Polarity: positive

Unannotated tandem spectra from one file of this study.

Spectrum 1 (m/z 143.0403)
70.026 10
71.069 36
87.044 17
87.099 29
88.040 60
98.060 8
112.086 100
116.071 38
121.073 8
130.051 61
130.091 7

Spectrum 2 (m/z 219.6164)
74.061 9
84.081 62
84.961 100
89.061 15
102.128 7
110.072 32
136.076 7

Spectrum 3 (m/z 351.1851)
57.071 11
70.066 100
72.081 57
74.061 13
84.045 13
84.081 89
88.040 2
112.086 4
130.051 2
136.076 11

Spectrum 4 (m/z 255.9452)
66.020 6
68.983 15
70.066 7
84.081 33
84.960 100
110.072 4
129.104 2

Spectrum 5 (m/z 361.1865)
74.061 13
84.045 100
89.061 21
110.072 46
136.076 10

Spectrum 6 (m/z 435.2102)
74.061 7
84.961 100
110.072 31
136.076 8

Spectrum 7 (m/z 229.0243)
74.061 10
84.961 100
89.060 14
110.072 30
136.076 8

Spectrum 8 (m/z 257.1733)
74.061 14
84.045 12
84.081 91
86.097 100
110.072 44
112.087 4
136.076 11

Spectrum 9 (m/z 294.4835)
57.071 8
60.047 2
70.066 72
74.061 10
84.045 8
84.081 62
84.961 100
86.097 68
89.060 14
102.128 6
110.072 30
112.087 3
120.082 7
129.103 15
133.087 6
136.076 8
152.059 3

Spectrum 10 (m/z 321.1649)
74.061 33
110.072 100
136.076 26
165.059 2

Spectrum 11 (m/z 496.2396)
74.061 10
84.961 100
102.128 6
110.072 30
152.059 3

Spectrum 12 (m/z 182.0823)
60.047 2
70.066 77
74.061 10
84.045 10
84.082 64
84.960 100
86.097 76
89.060 14
102.128 6
110.072 26
112.087 3
133.086 6
136.076 8
152.059 3

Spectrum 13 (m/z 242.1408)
60.047 2
70.066 77
74.061 10
84.045 10
84.082 64
84.960 100
86.097 76
88.040 3
102.056 3
112.087 3
129.104 15
130.051 3
133.086 6
136.076 8

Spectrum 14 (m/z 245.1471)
74.061 37
97.970 3
102.128 21
110.072 100
136.076 32
165.057 4

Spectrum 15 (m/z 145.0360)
57.071 45
89.060 99
97.970 100
133.087 20

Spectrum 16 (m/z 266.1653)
66.020 5
68.983 15
70.066 9
84.045 3
84.082 40
84.960 100
110.072 4
129.103 3
155.902 16
185.913 7
203.906 2
229.906 11

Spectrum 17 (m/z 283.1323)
97.970 3
110.072 100
136.076 32
165.057 4

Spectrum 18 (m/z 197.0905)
57.071 48
74.061 56
89.061 100
97.970 9
130.051 19
133.086 43
136.076 52
165.060 4
166.073 5

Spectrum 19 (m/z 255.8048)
60.048 3
74.061 9
84.960 100
89.061 16
102.128 5
110.072 23
136.076 8
152.058 3

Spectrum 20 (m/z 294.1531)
74.061 39
97.970 6
102.128 20
110.072 100
130.051 13
136.076 36
152.058 13
165.060 3

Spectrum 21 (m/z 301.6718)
165.060 100

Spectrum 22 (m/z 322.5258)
57.071 8
60.048 3
70.066 85
72.081 44
74.061 9
84.045 11
84.081 65
84.960 100
86.097 83
88.040 3
89.061 16
102.056 4
102.128 5
110.072 23
112.086 3
116.071 4
120.082 7
129.103 16
130.051 3
133.086 7
136.076 8
152.058 3

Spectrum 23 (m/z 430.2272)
57.071 8
60.048 3
70.066 85
74.061 9
84.045 11
84.081 65
84.960 100
86.097 83
88.040 3
89.061 16
102.056 4
112.086 3
129.103 16
130.051 3
133.086 7
136.076 8

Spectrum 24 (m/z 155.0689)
57.071 94
74.061 100
112.086 43
130.051 43
133.086 84
136.076 97

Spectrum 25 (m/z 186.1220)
57.071 8
60.049 3
70.066 93
72.081 57
74.061 9
84.045 11
84.081 69
84.961 100
86.097 91
87.100 2
88.040 4
89.061 15
102.055 5
102.128 5
112.086 4
116.072 5
120.082 8
129.103 18
130.051 4
133.086 7
136.076 8
152.059 3

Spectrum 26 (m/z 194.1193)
57.071 8
60.049 3
70.066 93
72.081 57
74.061 9
84.045 11
84.081 69
84.961 100
86.097 91
87.100 2
88.040 4
89.061 15
102.055 5
102.128 5
112.086 4
116.072 5
120.082 8
129.103 18
130.051 4
133.086 7
136.076 8
152.059 3

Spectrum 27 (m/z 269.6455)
66.020 6
68.983 15
70.066 7
84.081 33
84.960 100
110.072 4
155.902 15
185.913 6
203.906 2
229.906 11

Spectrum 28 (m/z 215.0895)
57.071 53
74.061 56
89.061 100
97.970 11
102.128 35
130.051 24
133.086 47
136.076 54
152.059 23
166.074 23

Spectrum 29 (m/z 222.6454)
57.071 14
71.069 3
72.081 100
74.061 15
88.040 7
112.086 7
116.072 8
130.051 7
136.076 15

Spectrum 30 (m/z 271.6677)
57.071 8
70.066 93
72.081 57
74.061 9
84.045 11
84.081 69
84.961 100
86.097 91
88.040 4
89.061 15
102.055 5
102.128 5
110.072 21
112.086 4
116.072 5
120.082 8
129.103 18
130.051 4
133.086 7
136.076 8
152.059 3
166.074 4

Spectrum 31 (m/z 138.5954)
56.050 2
57.071 11
70.066 100
71.069 3
72.081 89
84.045 12
84.960 100
89.060 17
102.128 6
112.087 4
116.072 6
130.051 4
133.087 7

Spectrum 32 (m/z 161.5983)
57.071 11
70.066 100
71.069 3
72.081 89
74.061 8
84.045 12
84.081 76
84.960 100
88.040 3
89.060 17
102.056 5
102.128 6
112.087 4
116.072 6
129.103 21
130.051 4
133.087 7
136.076 8

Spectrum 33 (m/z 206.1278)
57.071 10
60.048 3
70.066 98
71.069 2
74.061 9
84.045 13
84.081 74
84.961 100
86.097 97
88.040 4
89.060 16
102.056 5
102.128 6
112.086 4
116.072 5
129.103 21
130.051 4
133.087 9
136.076 8
166.074 6

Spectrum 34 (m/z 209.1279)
55.055 6
57.071 11
70.066 100
71.069 3
72.081 89
87.100 3
88.040 3
112.087 4
116.072 6
130.051 4

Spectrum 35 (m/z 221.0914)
57.071 11
70.066 100
71.069 3
74.061 8
84.045 12
84.081 76
84.960 100
88.040 3
89.060 17
102.056 5
102.128 6
112.087 4
116.072 6
129.103 21
130.051 4
130.090 2
133.087 7
136.076 8
166.073 7

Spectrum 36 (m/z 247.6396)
57.071 11
70.066 100
71.069 2
84.045 13
88.040 4
89.060 17
112.086 4
116.072 5
130.051 5
133.087 9
136.076 8
166.074 7

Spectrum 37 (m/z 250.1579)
55.055 7
57.071 12
71.069 3
72.081 100
74.061 8
88.040 4
89.060 19
102.128 6
112.087 4
116.072 7
130.051 5
136.076 9

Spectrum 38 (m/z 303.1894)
66.020 5
68.983 15
70.066 9
84.045 3
84.082 40
84.960 100
89.060 3
110.072 4
129.103 3
155.902 16
185.913 7
203.906 2
229.906 11

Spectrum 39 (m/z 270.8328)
57.071 10
60.048 3
70.066 98
71.069 2
72.081 76
74.061 9
84.045 13
84.081 74
84.961 100
86.097 97
88.040 4
89.060 16
102.056 5
102.128 6
112.086 4
116.072 5
129.103 21
130.051 4
133.087 9
136.076 8
166.074 6

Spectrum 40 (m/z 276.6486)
55.055 6
57.071 11
60.047 2
70.066 100
71.069 3
72.081 89
84.045 12
84.081 76
84.960 100
86.097 99
87.100 3
88.040 3
89.060 17
102.056 5
102.128 6
112.087 4
116.072 6
120.082 12
129.103 21
130.051 4
133.087 7
166.073 7

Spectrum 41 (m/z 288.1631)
57.071 63
89.060 100
97.970 8
102.128 34
112.087 24
116.072 35
130.051 25
130.090 6
136.076 47
147.079 8
277.217 3

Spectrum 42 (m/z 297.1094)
57.071 11
70.066 100
71.069 2
72.081 77
74.061 9
84.045 13
84.081 75
88.040 4
112.086 4
120.082 9
129.103 22
130.051 5
133.087 9
136.076 8
166.074 7

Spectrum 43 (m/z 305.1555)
57.071 63
84.045 77
88.040 25
89.060 100
97.970 9
102.128 34
130.051 27
133.087 53
136.076 49
147.079 9
166.074 39
277.216 3
283.266 11

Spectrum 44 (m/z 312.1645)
57.071 11
70.066 100
71.069 2
72.081 77
84.045 13
88.040 4
112.086 4
116.072 5
130.051 5
133.087 9
166.074 7

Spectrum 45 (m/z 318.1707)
57.071 11
60.048 3
70.066 100
71.069 2
72.081 77
74.061 9
84.045 13
84.081 75
86.097 99
87.100 2
88.040 4
102.056 6
112.086 4
116.072 5
120.082 9
129.103 22
130.051 5
133.087 9
166.074 7

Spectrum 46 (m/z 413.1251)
57.071 10
70.066 98
71.069 2
74.061 9
84.045 13
84.081 74
84.961 100
88.040 4
89.060 16
102.056 5
110.072 19
112.086 4
129.103 21
130.051 4
133.087 9
136.076 8
152.059 3
166.074 6

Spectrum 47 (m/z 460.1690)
55.055 6
57.071 11
70.066 100
72.081 89
74.061 8
84.045 12
84.081 76
84.960 100
86.097 99
87.100 3
88.040 3
89.060 17
102.056 5
102.128 6
112.087 4
116.072 6
120.082 12
129.103 21
130.051 4
133.087 7
136.076 8
166.073 7

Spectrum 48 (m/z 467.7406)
56.050 2
57.071 11
60.047 2
70.066 100
71.069 3
72.081 89
74.061 8
84.045 12
84.081 76
84.960 100
86.097 99
88.040 3
89.060 17
102.056 5
102.128 6
112.087 4
116.072 6
129.103 21
130.051 4
133.087 7
136.076 8
166.073 7

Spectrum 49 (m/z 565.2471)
57.071 10
60.048 3
70.066 98
71.069 2
84.045 13
84.081 74
84.961 100
86.097 97
88.040 4
89.060 16
102.056 5
102.128 6
112.086 4
116.072 5
129.103 21
130.051 4
133.087 9
136.076 8
166.074 6

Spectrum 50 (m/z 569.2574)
55.055 6
57.071 11
70.066 100
72.081 89
74.061 8
84.045 12
84.081 76
84.960 100
86.097 99
88.040 3
89.060 17
102.056 5
102.128 6
110.072 16
112.087 4
116.072 6
120.082 12
129.103 21
130.051 4
133.087 7
136.076 8
166.073 7

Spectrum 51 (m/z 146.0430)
55.055 73
57.071 100
97.971 7
102.128 68
116.071 67
130.051 40

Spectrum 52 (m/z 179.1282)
55.055 7
57.071 9
69.070 2
70.066 94
71.069 2
72.081 100
73.084 2
84.045 12
84.081 72
84.960 93
86.097 98
87.100 3
89.061 15
102.055 5
102.128 6
112.086 4
116.071 6
120.082 13
129.103 20
130.051 4

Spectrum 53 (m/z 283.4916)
55.055 7
57.071 9
70.066 94
72.081 100
74.061 8
84.045 12
84.081 72
84.960 93
86.097 98
87.100 3
89.061 15
102.055 5
102.128 6
110.072 14
112.086 4
116.071 6
120.082 13
129.103 20
130.051 4
133.087 6
136.076 7
166.072 6

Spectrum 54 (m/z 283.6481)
55.055 5
57.071 9
60.048 3
70.066 94
72.081 100
74.061 8
84.045 12
84.081 72
84.960 93
86.097 98
87.100 3
88.040 3
89.061 15
102.055 5
102.128 6
110.072 14
112.086 4
116.071 6
120.082 13
129.103 20
130.051 4
133.087 6

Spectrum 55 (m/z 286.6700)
55.055 7
57.071 9
72.081 100
84.081 72
88.040 3
112.086 4
130.051 4

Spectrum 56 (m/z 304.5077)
55.055 7
57.071 9
70.066 94
71.069 2
72.081 100
73.084 2
84.045 12
84.081 72
84.960 93
86.097 98
87.100 3
88.040 3
89.061 15
102.055 5
102.128 6
112.086 4
116.071 6
120.082 13
129.103 20
130.051 4
133.087 6
166.072 6

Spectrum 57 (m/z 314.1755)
55.055 5
57.071 9
69.070 2
70.066 94
71.069 2
72.081 100
73.084 2
74.061 8
84.045 15
84.081 72
84.960 93
86.097 98
87.100 3
88.040 3
89.061 15
112.086 4
116.071 6
129.103 20

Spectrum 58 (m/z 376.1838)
57.071 10
70.066 100
74.061 8
84.045 12
84.960 99
89.061 16
102.128 7
110.072 15
112.086 4
130.051 4
133.087 7
136.076 7
166.072 7

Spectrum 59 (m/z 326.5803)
66.020 6
68.983 15
70.066 7
84.081 33
84.960 100
110.072 4
155.902 15
185.913 6
203.906 2
229.906 11

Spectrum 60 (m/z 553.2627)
55.055 7
57.071 9
69.070 2
70.066 94
71.069 2
72.081 100
73.084 2
84.045 12
84.081 72
84.960 93
85.083 2
86.097 98
87.100 3
89.061 15
102.055 5
102.128 6
112.086 4
116.071 6
120.082 13
129.103 20
130.051 4
166.072 6

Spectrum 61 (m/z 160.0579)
55.055 7
57.071 8
70.066 95
72.081 100
73.085 2
84.045 11
84.081 71
84.960 92
89.060 14
102.055 5
102.128 6
112.087 4
116.071 6
129.103 20
130.052 3
133.086 6

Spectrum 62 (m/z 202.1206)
57.071 8
60.047 3
70.066 94
72.081 99
74.061 6
84.045 11
84.081 70
86.097 100
87.100 4
88.040 3
102.055 5
112.087 4
116.071 5
129.103 20
130.052 3
133.086 6
136.075 6
166.073 4

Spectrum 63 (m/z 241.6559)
55.055 7
57.071 8
69.070 3
72.081 100
73.085 2
102.128 6
112.087 4
116.071 6
130.052 3
